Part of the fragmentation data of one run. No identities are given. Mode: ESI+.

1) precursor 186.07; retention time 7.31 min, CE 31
```
77.06: 7.1
95.02: 9.1
104.07: 9.5
110.13: 29.9
120.01: 11.6
123.13: 25.0
139.14: 14.7
143.00: 14.3
150.94: 15.7
157.09: 15.4
167.09: 59.6
168.26: 43.2
169.05: 100.0
170.02: 88.6
```

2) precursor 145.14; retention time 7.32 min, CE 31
```
85.13: 23.9
98.17: 3.9
99.10: 28.7
101.98: 9.0
103.11: 2.8
126.26: 7.2
127.04: 100.0
```

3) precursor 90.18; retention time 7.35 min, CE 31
```
60.46: 5.0
61.49: 17.7
62.17: 64.1
72.14: 100.0
73.20: 2.6
```

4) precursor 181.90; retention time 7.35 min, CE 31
```
133.17: 52.1
134.14: 100.0
135.14: 44.2
136.11: 5.5
153.08: 3.1
154.17: 6.0
162.02: 4.0
163.18: 15.3
164.00: 35.3
165.05: 2.0
```

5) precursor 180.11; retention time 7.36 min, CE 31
```
105.16: 4.3
123.16: 3.4
132.18: 8.2
133.10: 69.2
134.10: 77.2
135.13: 20.6
145.14: 4.7
147.00: 6.1
150.24: 4.1
151.04: 34.7
152.09: 29.0
161.07: 16.2
162.02: 53.6
163.08: 100.0
```

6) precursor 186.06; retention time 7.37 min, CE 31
```
95.05: 8.9
104.15: 8.9
110.10: 34.8
120.09: 11.2
123.19: 24.7
139.13: 15.0
140.17: 5.8
143.14: 12.4
150.95: 19.6
157.05: 14.4
167.08: 72.4
168.25: 41.0
169.05: 100.0
170.04: 79.6
```

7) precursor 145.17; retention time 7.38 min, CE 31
```
85.12: 23.1
98.24: 3.6
99.12: 26.0
102.06: 6.5
103.12: 2.9
127.01: 100.0
```

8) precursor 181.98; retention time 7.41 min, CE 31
```
105.10: 3.5
133.12: 49.7
134.14: 100.0
135.13: 45.0
136.09: 6.2
149.00: 3.1
153.09: 4.7
154.13: 6.9
162.09: 3.0
163.23: 14.6
163.99: 31.7
165.02: 3.2
```

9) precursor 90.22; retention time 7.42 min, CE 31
```
60.33: 2.6
61.42: 19.1
62.16: 63.3
72.14: 100.0
73.23: 5.6
```

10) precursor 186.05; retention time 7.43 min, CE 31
```
95.06: 8.0
104.07: 8.1
110.13: 34.3
120.10: 10.2
123.19: 22.8
139.13: 10.0
140.17: 5.8
143.09: 13.1
151.08: 15.5
157.24: 10.2
167.09: 72.6
168.30: 40.6
169.03: 100.0
170.02: 68.7
```

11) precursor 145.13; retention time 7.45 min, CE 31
```
85.10: 31.4
86.19: 2.2
98.11: 4.2
99.11: 27.9
102.00: 5.6
103.09: 2.7
126.33: 7.6
127.03: 100.0
```

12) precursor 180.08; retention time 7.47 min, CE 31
```
105.11: 5.3
123.15: 3.5
132.18: 5.8
133.12: 68.5
134.13: 61.4
135.13: 16.9
137.12: 4.3
144.98: 3.5
146.94: 14.7
151.01: 40.1
152.09: 27.4
161.03: 17.0
162.03: 54.3
163.04: 100.0
```

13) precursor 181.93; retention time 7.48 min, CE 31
```
123.09: 2.5
133.12: 52.4
134.17: 100.0
135.10: 45.0
136.16: 5.9
140.19: 2.3
149.03: 5.0
153.19: 2.4
154.16: 7.7
161.02: 2.8
161.99: 3.4
163.10: 13.1
163.97: 25.7
165.06: 3.3
```

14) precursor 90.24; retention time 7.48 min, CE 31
```
61.26: 14.9
62.04: 40.1
72.15: 100.0
73.16: 7.5
```

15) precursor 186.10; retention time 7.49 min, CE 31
```
95.16: 5.5
104.09: 7.4
110.12: 26.7
120.11: 9.0
123.11: 23.3
139.12: 12.2
142.93: 12.0
149.23: 5.6
151.14: 13.9
157.10: 11.6
167.08: 59.1
168.20: 32.3
168.98: 100.0
170.08: 65.3
```

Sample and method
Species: Rattus norvegicus
Mass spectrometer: Thermo Q Exactive Orbitrap
Run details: material: brain tissue; method: positive mode, reversed phase C18-PFP; chromatography: Reversed phase; ACE Excel 2 C18-PFP (100 x 2.1mm, 2um)
Project: Cocaine administration and withdrawal
